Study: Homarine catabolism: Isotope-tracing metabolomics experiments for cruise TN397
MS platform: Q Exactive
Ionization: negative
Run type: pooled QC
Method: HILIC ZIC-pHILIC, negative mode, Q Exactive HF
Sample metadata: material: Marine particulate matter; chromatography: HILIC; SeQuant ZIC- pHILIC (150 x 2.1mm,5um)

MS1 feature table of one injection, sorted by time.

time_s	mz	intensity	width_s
5	85.0395	4.1e5	4
5	112.9982	3.7e5	6
5	112.0029	2.9e5	4
5	88.0028	2.8e5	6
5	136.0143	2.1e5	4
5	112.0142	1.5e5	14
5	165.0407	1.4e5	9
5	128.0094	1.0e5	6
6	162.0665	4.4e5	3
6	100.0393	4.3e5	4
6	94.0035	4.2e5	3
6	110.0236	4.1e5	5
6	84.0192	4.0e5	4
6	87.0188	3.9e5	4
6	157.0512	3.7e5	11
6	112.0393	3.7e5	4
6	116.0243	3.5e5	3
6	138.0663	3.3e5	4
6	133.0397	3.3e5	3
6	128.0343	3.1e5	4
6	89.0133	3.1e5	3
6	126.0299	2.7e5	4
6	143.1068	2.7e5	62
6	173.0461	2.6e5	3
6	189.0776	2.6e5	3
6	177.0775	2.4e5	10
6	135.0554	2.4e5	3
6	154.0613	2.2e5	3
6	99.0553	2.2e5	5
6	187.0619	2.1e5	3
6	79.0289	2.1e5	3
6	202.0730	1.8e5	4
6	115.0026	1.7e5	5
6	136.8907	1.7e5	3
6	98.9548	1.6e5	6
6	151.0616	1.5e5	3
6	201.0779	1.5e5	8
6	180.0771	1.4e5	3
6	176.0571	1.4e5	5
6	188.0572	1.4e5	4
6	100.9845	1.3e5	4
6	158.0464	1.2e5	16
6	190.0729	1.1e5	9
6	115.0291	1.0e5	29
6	93.0447	9.6e4	17
6	142.0401	9.2e4	9
6	143.0348	6.7e4	5
6	93.0185	6.5e4	5
7	159.0668	4.2e5	10
7	228.0890	1.0e5	5
7	196.0624	1.0e5	7
7	61.0269	9.9e4	10
7	203.0933	7.5e4	11
8	61.0004	4.5e5	6
10	124.0870	1.4e5	8
10	134.0588	7.4e4	17
10	124.9830	5.1e4	7
10	63.9913	1.6e5	9
10	62.9842	8.6e4	10
10	158.0715	8.5e4	17
10	273.0766	8.3e4	10
11	198.0781	1.8e5	8
11	61.0430	5.4e4	8
12	61.0363	8.4e4	8
13	61.0175	2.1e5	10
13	147.0303	5.9e4	11
13	157.0114	5.4e4	16
13	79.9561	5.0e4	6
16	119.0353	1.1e5	13
16	237.0892	5.6e4	22
18	146.0544	7.3e4	19
18	68.0242	5.9e4	10
19	108.0556	2.7e5	54
19	143.0353	7.7e4	7
19	117.0199	6.7e4	9
19	146.0463	5.7e4	16
19	151.0392	5.4e4	16
19	126.0299	5.2e4	18
19	154.0613	5.0e4	5
19	170.0467	4.7e4	7
19	132.0386	4.4e4	14
20	114.9349	5.5e4	5
21	88.0392	3.6e5	31
21	61.0039	7.7e4	7
22	116.9275	3.7e5	115
22	61.0047	5.8e4	7
22	74.9903	4.4e4	18
22	239.1128	4.2e4	18
23	127.0390	4.5e4	8
24	61.0014	3.1e5	9
24	61.0274	8.7e4	9
24	61.0359	8.5e4	13
24	117.9276	6.0e4	50
24	238.1276	5.8e4	17
24	114.0550	4.6e4	12
25	215.0095	5.1e4	5
25	93.0194	4.7e4	11
26	222.9698	5.0e4	19
29	218.1046	5.0e4	12
30	61.0174	3.8e5	6
30	107.0369	1.4e5	65
30	160.0621	1.1e5	18
30	94.0399	9.0e4	8
30	210.0783	7.6e4	25
31	93.0193	1.3e5	9
31	216.0888	1.3e5	10
31	213.0892	1.1e5	8
31	164.0457	9.0e4	10
31	147.0303	8.2e4	7
31	143.0353	7.5e4	7
31	96.0192	6.0e4	11
31	196.0626	5.5e4	7
31	134.0588	5.1e4	6
32	95.9749	6.1e4	65
33	121.0589	5.3e4	7
34	61.1152	2.6e5	21
34	61.0268	1.1e5	11
35	68.0242	6.8e4	14
35	151.0392	5.0e4	12
36	221.1544	5.5e4	53
36	214.0803	1.1e5	22
36	246.0572	8.4e4	40
36	473.2827	5.3e4	12
38	80.0242	5.2e4	19
38	215.0093	4.3e4	8
39	170.0466	5.6e4	6
40	146.0463	8.6e4	19
40	210.0783	7.0e4	29
40	147.0303	6.1e4	16
40	126.0299	5.9e4	20
40	169.0513	5.4e4	7
40	99.0553	4.7e4	15
41	74.9926	5.5e4	31
41	80.0106	4.7e4	9
42	137.0459	6.4e4	9
42	117.0198	5.1e4	5
42	94.0368	5.0e4	47
43	61.0042	1.0e5	5
44	113.0232	5.0e4	6
44	96.0443	4.4e4	25
45	227.0056	4.4e4	6
46	214.0807	1.3e5	19
46	239.1399	7.0e4	52
46	249.1778	5.6e4	8
46	99.0440	4.3e4	17
47	213.0888	1.1e5	11
47	211.9116	7.5e4	5
47	248.7658	6.7e4	6
47	212.2352	5.9e4	6
47	176.0570	4.4e4	12
48	97.9720	4.6e4	18
49	61.0270	1.0e5	16
49	61.0036	7.6e4	10
49	112.9844	4.8e4	9
49	96.0192	4.7e4	16
50	203.0933	6.8e4	47
50	187.0731	5.8e4	37
50	150.0299	4.7e4	13
51	61.0360	1.0e5	29
51	135.9700	8.8e4	46
51	68.0242	6.2e4	7
54	148.0620	1.2e5	45
54	83.0432	5.6e4	9
54	157.0113	5.6e4	19
54	237.0892	5.6e4	38
54	117.0188	5.1e4	26
54	273.0765	4.2e4	6
55	102.0549	1.4e5	62
55	114.9347	4.4e4	7
56	61.0171	4.3e5	12
56	80.0106	5.3e4	10
57	213.0892	9.0e4	8
58	61.1152	2.5e5	10
58	211.0735	6.4e4	16
58	176.0822	4.5e4	9
59	61.0050	8.0e4	32
59	143.0354	5.5e4	5
59	115.0058	5.1e4	7
60	91.0389	4.9e4	41
61	112.0505	7.8e4	16
62	169.0513	6.1e4	16
62	178.0615	5.5e4	14
62	97.9720	5.2e4	6
62	243.0999	4.4e4	10
62	110.0712	4.2e4	7
63	94.0399	1.4e5	11
63	94.0035	1.1e5	5
63	138.0300	1.0e5	23
63	80.0242	8.8e4	19
63	201.0778	7.3e4	9
63	126.0299	6.9e4	24
63	176.0571	5.6e4	7
63	193.0727	5.3e4	5
63	83.0433	5.3e4	5
65	61.0273	1.2e5	9
65	117.0910	8.8e4	10
65	238.1276	6.1e4	16
65	257.9390	4.8e4	7
66	99.0440	4.9e4	28
67	137.9396	1.4e5	63
67	114.9350	6.8e4	13
67	198.0781	1.6e5	58
67	123.0666	1.4e5	24
67	213.0891	9.2e4	14
67	191.0932	8.3e4	5
67	174.0666	7.6e4	44
67	211.0736	6.0e4	11
67	117.0447	6.0e4	19
67	99.0553	4.3e4	26
68	122.0349	4.0e5	5
68	138.0664	3.4e5	18
68	256.2363	1.5e5	134
68	117.0194	9.4e4	16
68	134.0588	8.1e4	13
68	149.0824	7.3e4	18
68	151.0504	5.8e4	12
68	132.0386	5.5e4	11
68	164.0651	5.4e4	16
68	93.0276	4.8e4	32
68	141.0660	4.6e4	11
68	132.0194	4.3e4	7
70	125.0710	5.0e4	20
70	112.0142	5.0e4	16
70	239.1127	4.6e4	39
70	165.0405	4.6e4	7
71	86.0236	3.5e5	48
71	214.0801	9.8e4	17
71	124.0586	6.0e4	10
71	96.0444	5.4e4	8
71	131.0433	5.1e4	5
71	129.0296	4.4e4	8
72	84.0272	9.0e4	20
72	429.0732	6.4e4	11
72	122.0542	4.9e4	5
73	401.0278	6.2e4	9
73	100.0029	5.7e4	19
73	311.1691	4.6e4	5
74	265.1483	8.3e4	14
74	196.0624	6.1e4	24
74	201.0888	5.7e4	25
74	426.9685	5.1e4	6
74	97.9720	4.2e4	6
75	379.0762	7.6e4	8
75	93.0192	7.1e4	8
75	150.0300	5.8e4	28
75	93.0002	4.8e4	22
76	147.0667	4.5e5	24
76	171.0669	4.0e5	15
76	122.0349	3.9e5	9
76	186.0779	3.5e5	15
76	135.0666	2.5e5	13
76	144.0558	2.3e5	9
76	172.0621	1.9e5	9
76	239.1061	1.1e5	5
76	204.0886	8.8e4	29
76	275.2018	8.0e4	11
76	169.0512	7.1e4	16
76	149.0541	6.9e4	20
76	121.0590	6.1e4	34
76	300.9388	5.0e4	8
76	331.0589	4.6e4	7
76	238.1278	4.2e4	11
76	228.2048	4.2e4	8
77	351.0452	2.4e5	7
77	61.0360	8.7e4	16
77	199.0733	7.0e4	44
77	155.0355	6.4e4	8
77	325.2023	6.2e4	9
77	147.0303	5.7e4	14
78	251.2018	1.4e5	10
78	61.0269	9.8e4	35
78	365.0605	8.9e4	9
78	337.0152	6.5e4	5
78	91.0389	5.7e4	16
78	301.0482	2.7e5	7
78	315.0642	1.8e5	8
78	273.1860	1.7e5	12
78	287.0325	1.4e5	5
78	63.9994	8.9e4	104
78	239.0674	8.7e4	9
78	213.1857	7.1e4	12
80	289.1812	2.7e5	8
80	225.1858	2.4e5	9
80	227.2016	2.4e5	12
80	317.2125	1.9e5	11
80	239.1288	1.0e5	7
80	323.2231	1.0e5	16
80	249.1857	8.4e4	10
80	223.1700	7.5e4	9
80	277.1444	5.9e4	12
80	335.1867	4.6e4	4
81	237.0354	2.6e5	5
81	291.1967	1.9e5	10
81	309.1708	1.6e5	10
81	359.2229	1.2e5	12
81	269.2126	1.1e5	10
81	331.1920	1.1e5	16
81	205.1230	1.0e5	7
81	337.2387	8.3e4	10
81	313.1812	8.0e4	15
81	241.1445	7.3e4	8
81	292.2001	6.5e4	7
81	195.1384	5.7e4	7
81	353.0098	4.2e4	5
82	221.1544	9.9e4	8
82	273.0029	9.5e4	5
82	251.0513	7.9e4	4
82	329.1759	7.7e4	14
82	215.1649	7.2e4	14
82	197.1543	6.5e4	8
82	222.9699	6.0e4	17
82	241.1809	5.9e4	5
82	115.0138	5.7e4	15
82	265.1812	5.2e4	7
82	355.2489	4.6e4	5
82	88.0473	4.2e4	9
83	236.1052	4.9e4	6
84	333.2073	3.0e5	11
84	185.1540	1.8e5	9
84	305.1760	1.1e5	6
84	203.0133	8.5e4	4
84	307.1918	7.0e4	13
84	329.1280	6.3e4	6
84	139.0167	5.7e4	4
84	243.1965	5.6e4	8
84	401.0877	5.5e4	6
84	101.0345	4.2e4	12
85	118.9914	2.4e5	5
85	263.1654	1.5e5	8
85	179.0707	1.4e5	5
85	187.1334	1.0e5	8
85	253.1446	5.6e4	6
85	96.0192	5.6e4	8
85	93.0276	4.6e4	10
85	178.0616	4.5e4	11
86	377.2335	1.1e5	11
86	349.2023	1.1e5	20
86	309.2074	7.5e4	13
86	213.1492	5.8e4	7
87	205.1594	1.5e5	131
87	148.9517	9.2e4	5
87	347.1866	8.1e4	14
87	225.1131	7.6e4	5
87	167.1071	6.8e4	7
87	169.1226	6.7e4	7
87	329.1392	5.6e4	8
87	123.9857	4.6e4	6
88	165.0914	1.4e5	5
88	313.1448	1.3e5	7
88	165.0404	5.1e4	10
88	110.0713	4.5e4	10
88	173.1176	2.1e5	7
88	351.2180	1.4e5	10
88	221.0818	1.4e5	7
88	211.1336	8.0e4	8
88	238.1275	5.6e4	4
89	199.1337	7.4e4	10
90	177.0914	3.2e5	7
90	211.9122	1.3e5	12
90	173.0049	1.2e5	6
90	199.0972	1.1e5	7
90	94.0368	5.3e4	15
90	325.2023	4.9e4	7
91	94.0036	5.7e4	14
92	225.0074	2.5e5	6
92	61.0270	1.1e5	10
92	208.9897	8.9e4	4
92	100.0029	7.3e4	24
92	114.9351	7.2e4	26
92	228.0696	6.6e4	39
92	121.0590	5.9e4	12
92	125.0711	5.7e4	17
92	212.1308	5.3e4	7
92	283.6300	5.2e4	8
93	319.1399	4.1e5	8
93	61.1152	2.6e5	11
93	215.0738	2.0e5	16
93	159.1019	1.6e5	7
93	277.1558	1.1e5	8
93	91.0389	6.7e4	14
93	212.0171	5.0e4	7
94	173.0225	2.1e5	5
94	179.0344	1.7e5	6
94	243.1716	1.7e5	8
94	183.1020	9.5e4	6
94	375.1661	8.9e4	9
94	147.0303	6.6e4	8
94	148.1124	5.9e4	8
94	191.0932	5.8e4	7
95	141.0006	1.5e5	21
95	163.0757	8.2e4	16
95	141.0912	8.0e4	8
95	80.0242	6.3e4	13
95	283.6374	5.9e4	14
95	134.0544	4.3e4	7
96	128.0343	6.6e4	8
97	214.0801	2.1e5	18
97	102.0549	1.7e5	38
97	311.1866	8.6e4	11
97	115.0502	6.5e4	15
